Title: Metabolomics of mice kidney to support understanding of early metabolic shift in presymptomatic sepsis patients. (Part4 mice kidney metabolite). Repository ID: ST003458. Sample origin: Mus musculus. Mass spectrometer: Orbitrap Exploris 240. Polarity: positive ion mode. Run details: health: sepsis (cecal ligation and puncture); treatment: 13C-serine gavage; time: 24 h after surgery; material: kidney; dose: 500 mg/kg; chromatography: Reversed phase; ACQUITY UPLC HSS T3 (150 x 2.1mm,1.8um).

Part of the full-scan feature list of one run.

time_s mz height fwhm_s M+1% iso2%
409 834.455 7.3e5 3 143 -
409 836.490 6.2e5 3 67 -
409 682.375 5.6e5 3 - -
410 559.984 2.3e6 3 113 -
410 608.403 1.4e6 3 - -
410 423.230 1.3e6 3 - -
410 249.127 1.3e6 3 - -
410 839.474 8.9e5 3 66 -
410 580.497 8.6e5 3 - -
410 763.231 8.2e5 3 - -
410 722.366 8.1e5 3 - -
410 199.096 8.0e5 5 - -
410 695.889 7.5e5 3 - -
410 573.815 6.3e5 6 - -
410 239.089 5.6e5 5 - -
410 217.107 5.2e5 3 - -
411 696.596 3.6e6 3 - -
411 696.797 3.4e6 3 - -
411 170.118 2.9e6 3 - -
411 756.149 2.8e6 3 - -
411 870.494 2.7e6 3 - -
411 696.997 2.5e6 3 - -
411 696.395 2.3e6 3 - -
411 433.248 2.1e6 3 - -
411 465.214 2.0e6 4 24 -
411 580.832 1.9e6 3 - -
411 870.242 1.8e6 2 137 -
411 755.898 1.8e6 3 121 -
411 741.444 1.8e6 3 103 -
411 580.664 1.7e6 3 74 -
411 594.356 1.6e6 4 57 -
411 905.511 1.6e6 3 100 -
411 594.319 1.6e6 4 - -
411 210.110 1.5e6 3 - -
411 697.198 1.5e6 3 - -
411 756.650 1.2e6 3 - -
411 441.250 1.2e6 3 - -
411 654.169 1.0e6 4 - -
411 594.386 9.7e5 3 - -
411 498.832 9.6e5 3 47 -
411 701.456 9.2e5 3 - -
411 719.399 9.1e5 3 - -
411 495.821 9.1e5 3 - -
411 843.098 8.4e5 3 85 -
411 478.235 8.2e5 3 - -
411 811.418 7.4e5 3 - -
411 718.897 6.3e5 3 - -
411 317.126 6.2e5 3 - -
411 628.607 6.1e5 3 - -
411 181.086 6.1e5 5 - -
411 455.230 5.9e5 3 - -
411 188.128 5.8e5 3 - -
411 652.347 5.6e5 3 - -
411 673.589 4.4e5 3 - -
411 387.260 3.3e6 3 - -
411 832.713 2.5e6 3 60 -
411 707.089 2.4e6 3 98 -
411 653.766 2.2e6 4 - -
411 474.283 1.9e6 3 - -
411 772.382 1.7e6 3 95 -
411 579.316 1.5e6 3 - -
411 417.271 1.5e6 3 - -
411 653.967 1.5e6 3 - -
411 832.462 1.4e6 3 159 -
411 733.712 1.1e6 3 158 -
411 430.266 1.0e6 3 - -
411 302.208 9.4e5 3 - -
411 409.242 8.9e5 3 - -
411 515.258 8.4e5 3 94 -
411 439.253 8.0e5 4 - -
411 966.528 7.2e5 3 - -
411 545.330 6.8e5 5 - -
411 544.974 6.4e5 3 - -
411 715.404 5.9e5 5 - -
411 95.085 4.7e5 8 - -
412 816.704 3.6e6 3 55 -
412 871.207 2.9e6 3 - -
412 476.254 2.9e6 3 - -
412 653.565 2.4e6 4 - -
412 653.364 2.3e6 3 - -
412 870.954 2.3e6 3 83 -
412 816.203 2.2e6 3 - -
412 580.277 2.0e6 3 - -
412 498.236 1.3e6 3 - -
412 653.164 1.2e6 3 - -
412 871.709 1.2e6 3 - -
412 836.466 1.0e6 3 60 78
412 646.145 9.4e5 5 - -
412 812.416 8.8e5 3 - -
412 500.746 7.3e5 3 - -
412 226.141 6.3e5 4 - -
412 835.966 5.0e5 3 - -
413 873.975 3.5e6 3 80 -
413 699.983 3.1e6 3 - -
413 472.313 2.9e6 3 - -
413 699.382 2.8e6 3 - -
413 806.928 2.0e6 5 68 -
413 86.096 2.0e6 5 - -
413 514.335 2.0e6 3 - -
413 523.349 1.9e6 4 25 -
413 700.183 1.9e6 3 - -
413 132.102 1.7e6 3 - -
413 342.239 1.7e6 3 - -
413 593.807 1.7e6 3 54 -
413 172.133 1.6e6 4 - -
413 406.755 1.5e6 3 - -
413 860.221 1.5e6 3 - -
413 859.970 1.5e6 3 76 -
413 372.190 1.5e6 3 - -
413 688.178 1.4e6 2 - -
413 583.320 1.2e6 3 - -
413 688.379 1.2e6 3 - -
413 806.677 1.2e6 5 - -
413 711.356 1.2e6 3 95 -
413 688.580 1.1e6 2 - -
413 892.717 1.1e6 3 - -
413 557.366 1.1e6 3 - -
413 583.153 1.1e6 5 - -
413 155.107 9.8e5 4 - -
413 836.216 9.2e5 3 69 -
413 859.720 7.7e5 3 - -
413 687.977 6.9e5 3 - -
413 588.834 6.1e5 3 - -
413 261.160 5.6e5 3 - -
413 600.349 4.8e5 3 - -
413 109.101 4.7e5 5 - -
413 757.884 2.8e6 3 66 -
413 586.251 2.5e6 3 - -
413 241.105 2.2e6 3 - -
413 165.091 2.1e6 3 - -
413 807.179 1.9e6 4 61 -
413 575.354 1.6e6 3 - -
413 738.384 1.2e6 3 101 -
413 645.945 1.1e6 5 - -
413 645.744 1.1e6 5 - -
413 445.265 1.1e6 3 - -
413 183.102 1.0e6 4 - -
413 846.462 1.0e6 3 93 -
413 413.276 9.2e5 4 - -
413 645.543 9.1e5 5 - -
413 720.632 9.1e5 3 - -
413 721.388 9.0e5 3 - -
413 431.250 7.2e5 6 - -
413 137.096 7.0e5 3 - -
413 892.464 7.0e5 5 162 -
413 516.340 6.9e5 3 - -
413 590.356 6.5e5 4 - -
413 467.248 6.0e5 4 - -
413 706.386 6.0e5 3 - -
413 838.211 5.4e5 3 - -
413 879.475 5.3e5 3 148 -
414 216.123 2.8e6 3 - -
414 761.088 2.2e6 3 126 -
414 675.837 2.2e6 3 68 -
414 571.320 2.1e6 3 48 -
414 359.229 1.7e6 3 - -
414 389.219 1.7e6 3 - -
414 373.245 1.7e6 5 - -
414 352.166 1.6e6 3 - -
414 571.068 1.5e6 3 102 -
414 218.130 1.5e6 3 - -
414 856.954 1.3e6 3 - -
414 695.369 1.3e6 3 108 -
414 856.703 1.2e6 3 63 -
414 678.357 1.0e6 6 - -
414 421.281 1.0e6 3 - -
414 847.694 1.0e6 4 54 -
414 678.557 8.0e5 3 - -
414 521.289 7.7e5 3 - -
414 856.453 7.5e5 3 - -
414 395.227 7.0e5 2 - -
414 847.447 6.8e5 7 146 -
414 411.200 6.7e5 4 - -
414 733.188 5.8e5 3 - -
414 540.777 5.3e5 3 - -
415 581.325 3.1e6 4 64 -
415 316.223 1.9e6 3 - -
415 472.788 1.8e6 3 44 -
415 596.797 1.8e6 3 72 -
415 631.003 1.8e6 3 112 -
415 403.255 1.5e6 7 21 -
415 267.132 9.9e5 3 - -
415 332.218 9.9e5 3 - -
415 200.128 9.1e5 3 - -
415 425.237 8.7e5 7 - -
415 338.205 8.1e5 3 - -
415 624.359 7.3e5 3 - -
415 896.233 6.7e5 3 - -
415 679.182 6.6e5 3 - -
415 679.384 6.6e5 3 - -
415 456.282 2.3e6 3 - -
415 548.326 8.9e5 3 - -
415 331.163 8.3e5 3 - -
415 722.422 6.7e5 3 83 -
415 552.337 6.6e5 3 - -
415 452.761 6.1e5 3 - -
415 564.282 5.5e5 3 - -
415 234.133 4.7e5 3 - -
416 628.367 2.8e6 3 - -
416 650.349 2.2e6 3 - -
